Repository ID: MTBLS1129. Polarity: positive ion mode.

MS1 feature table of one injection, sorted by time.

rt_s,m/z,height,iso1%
388,282.652,1.1e4,28
388,770.960,1.0e4,79
388,290.640,7.6e3,39
388,759.974,7.4e3,44
388,509.287,7.4e3,40
388,550.314,7.1e3,52
388,499.531,6.3e3,-
388,998.089,5.7e3,44
388,836.498,5.3e3,90
388,506.781,3.8e3,-
389,284.295,2.6e4,19
389,717.946,2.5e4,75
389,474.226,1.9e4,-
389,736.921,1.6e4,73
389,364.263,1.5e4,22
389,510.285,1.4e4,55
389,230.638,1.3e4,35
389,521.326,1.3e4,46
389,477.779,1.1e4,-
389,251.149,1.0e4,-
389,507.286,8.4e3,-
389,240.099,7.7e3,-
389,981.603,7.6e3,66
389,542.829,5.5e3,-
389,240.625,5.4e3,-
389,159.947,5.1e3,-
389,442.535,4.5e3,-
389,956.061,4.0e3,-
389,810.443,3.9e3,77
389,288.141,3.8e3,-
389,852.478,3.7e3,-
389,487.745,3.5e3,-
389,420.288,2.9e4,21
389,417.236,2.3e4,20
389,474.231,1.8e4,-
389,479.300,1.3e4,44
389,518.775,1.3e4,-
389,482.586,9.8e3,-
389,451.207,8.0e3,-
389,449.784,7.9e3,-
389,460.500,7.6e3,-
389,395.254,7.5e3,-
389,728.932,7.1e3,85
389,282.164,6.4e3,-
389,897.559,6.3e3,54
389,870.492,6.0e3,45
389,694.887,5.7e3,70
389,471.330,5.3e3,-
389,468.256,5.2e3,89
389,415.195,5.0e3,-
389,624.294,4.0e3,-
389,709.955,3.7e3,99
389,345.852,3.5e3,63
389,494.217,1.1e4,38
389,257.598,1.0e4,-
389,476.746,9.7e3,-
389,451.213,8.4e3,-
389,247.630,8.1e3,-
389,415.188,4.7e3,-
390,506.277,1.2e4,-
390,480.566,1.3e4,-
390,539.240,9.1e3,-
390,566.315,4.5e3,-
390,260.152,1.1e4,-
390,625.391,6.9e3,-
391,231.908,9.3e3,-
391,151.034,8.7e3,-
391,564.299,5.0e3,-
391,400.302,4.9e3,-
391,594.351,1.6e4,34
391,570.353,1.1e4,-
391,293.662,6.9e3,31
391,472.360,4.5e3,-
391,327.289,4.1e3,-
391,421.231,4.0e3,-
392,267.648,6.1e3,-
392,428.336,5.1e3,-
392,274.656,1.4e4,29
392,305.663,9.0e3,41
392,363.319,6.9e3,-
392,300.991,8.9e3,17
393,468.307,1.0e4,-
393,406.275,1.7e4,-
393,259.150,4.4e3,-
393,407.284,4.1e3,-
393,489.282,1.6e4,32
393,399.176,9.2e3,-
393,301.141,6.0e3,-
393,259.153,4.7e3,-
393,371.099,4.6e3,32
393,272.936,4.1e3,-
394,411.093,1.9e4,29
394,581.306,1.1e4,35
394,184.003,7.3e3,-
394,563.297,4.2e3,-
394,355.068,3.5e3,-
394,142.977,2.0e4,-
394,533.386,1.0e4,-
394,637.264,8.5e3,-
394,342.334,3.9e3,-
394,452.372,1.4e4,26
394,621.296,7.4e3,34
394,255.945,6.5e3,-
394,239.966,5.3e3,-
394,546.282,3.8e3,-
394,232.927,3.5e3,-
395,326.378,2.3e4,22
395,319.137,5.9e3,-
395,81.521,2.0e4,-
395,61.008,6.9e3,-
395,445.336,4.0e3,-
395,167.012,8.4e3,-
395,489.361,6.5e3,-
395,217.107,4.3e3,-
396,252.643,5.7e3,-
397,427.304,5.1e3,-
397,441.205,4.7e3,-
397,565.254,4.3e3,-
397,313.276,4.3e3,24
397,440.410,3.7e3,39
397,310.309,3.6e3,-
397,414.357,1.1e4,26
397,292.300,8.1e3,21
397,464.703,8.0e3,-
397,243.644,7.0e3,28
397,483.288,5.4e3,55
397,520.232,4.2e3,37
397,507.328,1.0e4,-
397,270.609,5.9e3,-
397,501.226,3.6e3,-
398,482.234,7.1e3,-
398,443.248,5.2e3,-
398,301.075,4.0e3,-
398,525.313,8.8e3,39
398,592.327,4.9e3,-
398,313.273,4.2e3,25
398,285.674,8.9e3,43
398,272.659,5.9e3,-
398,655.327,4.1e3,31
398,265.676,3.8e3,-
398,229.142,3.7e3,-
399,548.608,2.8e4,-
399,632.322,1.4e4,33
399,335.640,7.0e3,43
399,586.324,6.6e3,-
399,450.296,1.2e4,19
399,649.313,3.9e3,37
399,236.999,3.5e3,-
399,253.633,1.0e4,-
399,463.212,4.7e3,-
399,368.352,4.3e3,-
399,490.290,1.0e4,23
399,375.250,7.9e3,24
399,810.558,3.9e3,-
400,736.478,7.5e3,38
400,704.575,4.1e3,-
401,510.586,1.8e4,-
401,594.306,1.3e4,30
401,143.996,1.1e4,-
401,283.661,8.7e3,-
401,316.630,5.8e3,-
401,82.014,4.5e3,-
401,595.308,3.9e3,-
401,766.526,6.8e3,38
401,492.345,4.5e3,-
401,611.300,4.4e3,-
402,692.457,7.9e3,38
402,722.502,1.1e4,39
402,239.969,5.1e3,-
402,343.226,7.2e3,23
402,723.499,3.9e3,-
402,482.230,3.6e3,-
402,150.102,3.6e3,-
403,350.325,2.6e4,21
403,284.226,2.2e4,10
403,349.295,2.0e4,-
403,394.350,5.3e3,25
403,389.218,4.7e3,-
403,172.111,3.6e3,-
403,283.399,3.5e3,-
403,464.531,1.4e4,-
403,502.265,1.3e4,-
403,151.096,9.8e3,-
403,454.323,5.5e3,-
403,228.233,1.5e4,-
403,542.443,6.1e3,31
403,784.577,4.6e3,-
404,678.476,1.4e4,34
404,474.295,8.3e3,25
404,245.635,9.4e3,27
404,648.430,7.3e3,33
404,490.259,4.6e3,25
404,447.215,4.2e3,-
404,399.262,3.5e3,-
404,634.452,1.9e4,33
404,506.360,7.6e3,-
404,125.084,5.7e3,-
404,261.130,3.8e3,-
405,639.408,4.4e3,33
405,128.019,5.9e3,-
